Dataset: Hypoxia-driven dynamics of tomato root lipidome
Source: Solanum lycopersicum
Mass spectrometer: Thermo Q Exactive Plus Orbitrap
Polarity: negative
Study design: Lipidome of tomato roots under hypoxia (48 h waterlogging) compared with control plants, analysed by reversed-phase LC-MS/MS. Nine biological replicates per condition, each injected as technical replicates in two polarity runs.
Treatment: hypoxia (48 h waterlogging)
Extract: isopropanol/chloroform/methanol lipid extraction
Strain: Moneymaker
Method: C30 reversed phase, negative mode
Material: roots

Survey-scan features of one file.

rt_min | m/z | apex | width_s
11.68 | 740.5254 | 1.2e5 | 13
11.74 | 146.9214 | 3.4e5 | 53
11.74 | 561.4196 | 1.9e5 | 18
11.74 | 602.4806 | 8.6e4 | 8
11.74 | 588.4671 | 6.6e4 | 8
11.76 | 369.3375 | 5.6e5 | 14
11.76 | 812.5455 | 2.7e5 | 19
11.76 | 791.5315 | 1.7e5 | 8
11.82 | 698.4770 | 5.0e5 | 18
11.82 | 818.5567 | 8.5e4 | 18
11.84 | 885.4221 | 1.4e5 | 16
11.84 | 127.0389 | 8.3e4 | 26
11.84 | 836.4179 | 8.2e4 | 13
11.84 | 884.4227 | 6.7e4 | 14
11.90 | 379.0359 | 6.4e4 | 8
11.92 | 774.5294 | 3.9e5 | 16
11.92 | 769.5030 | 3.2e5 | 10
11.92 | 383.2594 | 3.1e5 | 40
11.92 | 829.5139 | 8.0e4 | 16
11.95 | 158.9809 | 1.7e5 | 30
11.95 | 843.4130 | 7.3e4 | 6
11.95 | 159.9817 | 6.3e4 | 50
11.95 | 830.4733 | 5.9e4 | 16
11.98 | 740.4879 | 2.5e5 | 10
11.98 | 134.9206 | 2.3e5 | 61
11.98 | 158.9670 | 1.8e5 | 13
11.98 | 159.0409 | 1.4e5 | 8
11.98 | 115.9608 | 1.3e5 | 11
11.98 | 116.9694 | 6.3e4 | 18
11.98 | 765.5167 | 5.6e4 | 8
11.98 | 144.9799 | 5.6e4 | 13
12.00 | 487.3798 | 5.7e4 | 21
12.03 | 100.9245 | 4.9e5 | 10
12.03 | 160.9783 | 3.8e5 | 56
12.03 | 102.9306 | 2.3e5 | 35
12.03 | 116.9230 | 8.9e4 | 63
12.03 | 848.4393 | 6.6e4 | 14
12.06 | 780.5188 | 6.7e5 | 14
12.06 | 838.5611 | 4.5e5 | 13
12.06 | 754.5032 | 2.5e5 | 10
12.06 | 158.9083 | 1.5e5 | 19
12.06 | 115.8782 | 1.4e5 | 24
12.06 | 144.9586 | 1.2e5 | 37
12.06 | 598.1912 | 8.0e4 | 24
12.06 | 116.8855 | 7.1e4 | 35
12.06 | 294.1795 | 6.3e4 | 75
12.06 | 144.9173 | 5.5e4 | 11
12.08 | 101.9227 | 1.6e5 | 45
12.08 | 483.1959 | 1.4e5 | 22
12.08 | 427.3431 | 8.6e4 | 13
12.11 | 158.9691 | 1.9e5 | 13
12.11 | 758.4707 | 1.1e5 | 14
12.11 | 812.4622 | 8.0e4 | 14
12.11 | 621.4012 | 7.4e4 | 13
12.11 | 642.4777 | 6.3e4 | 19
12.14 | 858.4678 | 4.2e5 | 16
12.14 | 870.5260 | 3.0e5 | 10
12.14 | 136.8904 | 2.1e5 | 54
12.14 | 748.5143 | 2.1e5 | 18
12.14 | 115.9236 | 1.8e5 | 59
12.14 | 731.4866 | 1.4e5 | 29
12.14 | 776.5365 | 1.4e5 | 21
12.14 | 746.4982 | 9.7e4 | 26
12.14 | 832.4697 | 9.3e4 | 11
12.14 | 115.9249 | 8.4e4 | 62
12.14 | 997.6100 | 6.4e4 | 13
12.14 | 116.8868 | 6.3e4 | 8
12.16 | 128.9273 | 1.8e5 | 35
12.16 | 815.4609 | 1.0e5 | 16
12.16 | 146.9380 | 9.1e4 | 37
12.16 | 112.9978 | 6.3e4 | 24
12.19 | 159.0393 | 1.2e5 | 32
12.22 | 130.9277 | 4.4e5 | 19
12.22 | 597.1889 | 2.2e5 | 37
12.22 | 113.0232 | 1.7e5 | 38
12.22 | 437.2059 | 1.3e5 | 35
12.22 | 629.1266 | 1.0e5 | 35
12.22 | 144.9787 | 6.8e4 | 21
12.24 | 189.9204 | 6.0e5 | 61
12.24 | 724.4930 | 3.6e5 | 10
12.24 | 145.9256 | 1.9e5 | 37
12.24 | 115.9151 | 1.8e5 | 35
12.24 | 112.9445 | 1.2e5 | 27
12.24 | 144.9162 | 1.0e5 | 24
12.24 | 583.1366 | 9.2e4 | 29
12.24 | 164.8946 | 5.9e4 | 34
12.27 | 131.9144 | 2.7e5 | 59
12.27 | 118.9351 | 1.9e5 | 37
12.27 | 334.8549 | 1.3e5 | 14
12.27 | 190.9205 | 8.2e4 | 35
12.27 | 780.5413 | 8.0e4 | 8
12.27 | 144.8647 | 6.8e4 | 26
12.27 | 343.8527 | 6.6e4 | 14
12.27 | 204.8820 | 5.8e4 | 14
12.30 | 134.8934 | 6.5e5 | 16
12.30 | 100.9245 | 5.5e5 | 18
12.30 | 303.8986 | 4.0e5 | 13
12.30 | 160.9174 | 2.9e5 | 34
12.30 | 213.9102 | 2.4e5 | 16
12.30 | 336.8557 | 2.1e5 | 16
